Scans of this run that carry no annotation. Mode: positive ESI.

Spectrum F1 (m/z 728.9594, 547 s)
95.0807: 5.1 | 117.0836: 4.2 | 118.0906: 3.6 | 135.0952: 4.4 | 173.0937: 3.9 | 175.0923: 4.1 | 175.1303: 4.3 | 184.8763: 5.0 | 186.0946: 4.3 | 253.8563: 4.0 | 259.9260: 3.8 | 283.8079: 4.4 | 313.1858: 4.0 | 347.6999: 5.2 | 417.2318: 4.1 | 446.1811: 4.4 | 461.0327: 3.9 | 548.1509: 5.0 | 552.9063: 5.4 | 591.4537: 4.8 | 621.3891: 3.6 | 634.3196: 3.9 | 657.0850: 4.5 | 662.3644: 4.6 | 664.3817: 3.7 | 665.3864: 5.0 | 686.4099: 5.0 | 687.4098: 4.3 | 693.6417: 4.0 | 711.4073: 4.6 | 725.4271: 7.4 | 725.7850: 4.0 | 725.9282: 8.5 | 727.3039: 4.6 | 727.4334: 5.2 | 728.9564: 100.0

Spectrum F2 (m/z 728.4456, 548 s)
117.0845: 6.0 | 120.9557: 4.2 | 122.0974: 4.5 | 157.1267: 4.3 | 167.9726: 4.8 | 173.0053: 5.1 | 233.1662: 4.3 | 239.2258: 4.3 | 247.1553: 4.9 | 255.1420: 4.4 | 270.0966: 4.3 | 272.9594: 4.0 | 303.0028: 4.2 | 328.2177: 5.5 | 329.0379: 4.9 | 348.2743: 4.5 | 372.1337: 4.1 | 373.0162: 4.0 | 399.1788: 4.1 | 416.2245: 4.6 | 470.0986: 4.3 | 495.2167: 4.8 | 564.3516: 4.3 | 590.3578: 4.0 | 637.3647: 4.6 | 685.4033: 7.2 | 699.9091: 4.7 | 702.8889: 4.3 | 704.1226: 4.0 | 709.4036: 4.4 | 718.0851: 4.5 | 724.4457: 6.8 | 724.9194: 16.4 | 725.4146: 6.2 | 725.5300: 5.5 | 728.4444: 100.0

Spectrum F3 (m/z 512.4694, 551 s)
93.0593: 6.9 | 102.0864: 14.6 | 162.8981: 6.8 | 164.8014: 7.8 | 165.1614: 10.5 | 170.0070: 7.7 | 192.1840: 7.8 | 227.1852: 7.7 | 228.2167: 14.6 | 230.8704: 7.0 | 245.1320: 7.4 | 252.1565: 7.8 | 254.0636: 7.8 | 256.2473: 100.0 | 256.3214: 8.5 | 257.2479: 33.2 | 258.2664: 8.4 | 259.2481: 10.1 | 272.2308: 8.7 | 274.2609: 12.1 | 274.2890: 6.9 | 283.2438: 89.3 | 304.9553: 9.5 | 311.1165: 6.9 | 311.2715: 8.7 | 312.2763: 8.7 | 321.1220: 8.0 | 342.7443: 6.8 | 345.1184: 7.3 | 384.8662: 9.5 | 445.7577: 8.0 | 469.3139: 7.8 | 480.3094: 8.4 | 509.2199: 7.7 | 510.3060: 7.0 | 512.4696: 83.2

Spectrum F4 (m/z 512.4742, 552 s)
90.9761: 6.5 | 95.0499: 10.3 | 102.0870: 7.1 | 103.0895: 8.2 | 119.0780: 9.5 | 179.9982: 7.0 | 181.1013: 6.5 | 190.9012: 6.6 | 205.0007: 6.5 | 212.2272: 7.3 | 221.7937: 8.1 | 228.2226: 31.1 | 229.2246: 6.6 | 230.2419: 6.4 | 255.0434: 6.9 | 256.2503: 100.0 | 257.2564: 11.8 | 258.2571: 6.6 | 274.2631: 9.5 | 275.2552: 5.8 | 283.2475: 45.2 | 284.2531: 28.1 | 311.2744: 9.8 | 327.2152: 9.4 | 333.1661: 5.8 | 343.0423: 6.1 | 345.1811: 6.5 | 351.2087: 6.5 | 377.2336: 7.0 | 401.2405: 5.8 | 413.2387: 11.0 | 423.2721: 5.9 | 460.1421: 6.5 | 471.0929: 8.0 | 509.8354: 6.7 | 512.4753: 54.2

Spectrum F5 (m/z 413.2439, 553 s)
69.8959: 8.6 | 109.0954: 28.4 | 119.0260: 7.1 | 121.0931: 9.0 | 125.9936: 8.9 | 133.0539: 10.4 | 135.0748: 8.9 | 136.0562: 7.3 | 147.0902: 7.6 | 151.0124: 8.6 | 161.8916: 6.9 | 166.9101: 10.2 | 167.0900: 9.5 | 170.9956: 20.8 | 172.0001: 19.1 | 172.1278: 8.2 | 173.0916: 9.2 | 189.0078: 42.1 | 190.0124: 7.1 | 201.0777: 10.6 | 213.1143: 9.2 | 214.2418: 8.6 | 241.1209: 9.3 | 248.0316: 10.5 | 267.1098: 6.9 | 275.1123: 9.3 | 301.1238: 52.2 | 302.1311: 15.5 | 303.1313: 7.4 | 343.2047: 11.4 | 344.2143: 8.5 | 345.2108: 8.9 | 393.2612: 7.3 | 410.4480: 36.2 | 411.4514: 12.5 | 413.2435: 100.0

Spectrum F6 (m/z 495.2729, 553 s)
130.0580: 3.6 | 133.0769: 4.0 | 135.1349: 4.4 | 140.9503: 4.1 | 152.0688: 3.3 | 157.0692: 3.8 | 158.9583: 6.5 | 174.0317: 4.3 | 184.8764: 6.4 | 212.2186: 3.3 | 227.0528: 3.5 | 231.1280: 4.8 | 245.1321: 5.5 | 251.0525: 4.6 | 256.2637: 3.5 | 259.1965: 4.1 | 272.9832: 3.4 | 293.0929: 3.7 | 295.1573: 4.1 | 304.2404: 3.5 | 307.1077: 3.7 | 311.1830: 3.5 | 318.7397: 3.4 | 333.2643: 3.4 | 335.1504: 3.3 | 363.2199: 4.1 | 381.3098: 5.6 | 383.3120: 4.7 | 399.7727: 3.5 | 449.8008: 4.4 | 468.5036: 4.7 | 476.4020: 3.3 | 492.0441: 4.3 | 493.2025: 7.7 | 493.3193: 5.2 | 495.2725: 100.0

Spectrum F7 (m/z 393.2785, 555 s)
83.0819: 9.2 | 113.9675: 9.3 | 121.0196: 9.3 | 136.0522: 7.3 | 148.1634: 7.0 | 149.0172: 100.0 | 149.1283: 11.2 | 150.0187: 25.6 | 151.1280: 9.8 | 154.1513: 12.2 | 163.0707: 12.9 | 167.0317: 12.9 | 168.0300: 7.5 | 174.9885: 8.1 | 189.0773: 8.3 | 200.1102: 9.0 | 206.1104: 12.5 | 217.0658: 7.3 | 247.1945: 11.2 | 267.1631: 8.0 | 281.1688: 10.3 | 282.1549: 8.6 | 283.0839: 7.1 | 297.1274: 7.6 | 327.2097: 13.0 | 331.2477: 6.4 | 333.1136: 9.8 | 339.2331: 7.5 | 345.3196: 9.0 | 347.2802: 8.0 | 348.2218: 7.3 | 349.2184: 8.0 | 379.1686: 7.8 | 391.1849: 8.0 | 391.2582: 14.9 | 393.2780: 47.6

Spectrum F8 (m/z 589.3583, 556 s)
95.0776: 5.1 | 146.8985: 4.0 | 150.1180: 3.5 | 171.0064: 3.3 | 177.1303: 4.2 | 187.1062: 4.3 | 217.1331: 3.8 | 220.1312: 3.4 | 248.9698: 4.3 | 257.0750: 4.4 | 265.1524: 3.5 | 272.0941: 3.3 | 318.7803: 3.2 | 323.1518: 4.2 | 323.1823: 4.2 | 325.1257: 3.9 | 337.0982: 3.5 | 343.2025: 3.5 | 345.8037: 4.2 | 350.1832: 3.5 | 351.2032: 4.4 | 355.9691: 3.5 | 357.0425: 4.0 | 366.8602: 4.2 | 392.1405: 3.7 | 411.9691: 4.5 | 430.2762: 3.7 | 445.0474: 4.4 | 446.9491: 3.4 | 462.2450: 4.0 | 519.2307: 3.3 | 547.2480: 3.4 | 572.6716: 3.8 | 587.3793: 5.6 | 587.5231: 3.8 | 589.3577: 100.0

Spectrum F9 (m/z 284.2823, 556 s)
84.0792: 10.6 | 91.0510: 14.8 | 97.0927: 9.2 | 97.1104: 9.9 | 107.0824: 13.3 | 121.0919: 9.9 | 133.0918: 11.6 | 134.0893: 9.1 | 142.0747: 10.1 | 142.1553: 8.4 | 145.0807: 11.6 | 149.1191: 9.2 | 160.0065: 10.6 | 163.1372: 10.4 | 165.1492: 9.9 | 169.0732: 11.1 | 179.0835: 10.2 | 185.0974: 10.7 | 196.1293: 10.7 | 197.1188: 8.7 | 206.0797: 9.7 | 210.0972: 9.7 | 214.0865: 8.9 | 225.0731: 8.9 | 225.1148: 9.6 | 227.1655: 8.7 | 241.1075: 10.2 | 243.1149: 10.1 | 251.9120: 10.6 | 253.8118: 8.6 | 257.0907: 9.2 | 258.0446: 9.7 | 266.2703: 28.5 | 270.2008: 9.4 | 270.2597: 9.4 | 284.2813: 100.0

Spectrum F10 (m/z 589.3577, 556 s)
110.1027: 3.3 | 113.0614: 4.3 | 144.0577: 3.3 | 156.1327: 4.8 | 181.0762: 3.8 | 184.8833: 6.6 | 200.0518: 3.5 | 206.0426: 3.6 | 226.1091: 4.7 | 233.9812: 3.9 | 243.8407: 3.2 | 244.0581: 3.3 | 244.9315: 3.3 | 246.1307: 3.3 | 247.1985: 3.6 | 257.0708: 6.2 | 257.1258: 3.3 | 284.8018: 3.9 | 285.3000: 4.0 | 291.1485: 3.5 | 302.2041: 3.6 | 335.1241: 3.8 | 371.1765: 3.3 | 410.2292: 4.1 | 410.7971: 4.2 | 413.2480: 3.8 | 413.9620: 4.2 | 431.7262: 3.8 | 447.2659: 3.2 | 453.9711: 4.0 | 528.9850: 3.3 | 535.3455: 3.9 | 551.2892: 5.6 | 574.6875: 3.6 | 586.0805: 4.2 | 589.3585: 100.0

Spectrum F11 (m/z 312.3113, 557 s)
82.9409: 6.7 | 105.0618: 5.8 | 107.0845: 6.2 | 112.1143: 6.8 | 113.0381: 4.3 | 114.0146: 3.6 | 116.0999: 9.0 | 121.0700: 4.1 | 147.1063: 4.9 | 148.0768: 4.9 | 160.1524: 5.4 | 163.1144: 4.8 | 174.0332: 3.8 | 184.8806: 10.4 | 187.1003: 5.5 | 194.0136: 5.4 | 200.0630: 4.5 | 213.1067: 5.6 | 237.1084: 5.1 | 251.1491: 4.6 | 253.1377: 4.2 | 255.1151: 6.9 | 258.1883: 4.6 | 268.0583: 4.6 | 268.1917: 5.9 | 270.0407: 4.6 | 270.2597: 5.9 | 271.2535: 9.2 | 272.2010: 4.0 | 274.9396: 5.2 | 294.3069: 4.7 | 296.2837: 5.7 | 298.0302: 5.9 | 301.1303: 4.8 | 310.2956: 3.7 | 312.3117: 100.0

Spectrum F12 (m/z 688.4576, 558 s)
85.0983: 3.1 | 93.0655: 3.7 | 95.0823: 6.8 | 107.0796: 4.4 | 109.0935: 5.5 | 111.1128: 7.8 | 121.0955: 8.3 | 123.1102: 4.8 | 124.0098: 2.3 | 131.0857: 2.4 | 134.9719: 5.7 | 135.1110: 6.7 | 136.1148: 2.4 | 137.1277: 6.1 | 153.1195: 4.2 | 168.0968: 2.3 | 177.1036: 3.4 | 177.1503: 2.2 | 195.0041: 2.3 | 219.2045: 3.7 | 237.2108: 20.3 | 238.2161: 5.0 | 280.2510: 6.9 | 287.1798: 2.5 | 311.2454: 10.9 | 312.2470: 4.2 | 337.0918: 2.4 | 443.7997: 2.4 | 525.3287: 2.5 | 545.4301: 6.6 | 546.4476: 3.7 | 547.4470: 100.0 | 548.4508: 30.8 | 549.4539: 8.2 | 573.5011: 2.4 | 686.4458: 2.4

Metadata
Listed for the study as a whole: Staphylococcus aureus, Staphylococcus haemolyticus, Acinetobacter pittii, Pantoea conspicua
Mass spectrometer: maXis
Run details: material: bacterial isolate extract; extract: 50% methanol; method: C18 reversed phase, positive mode, maXis Impact
Study: Metabolome vs Metagenome Project
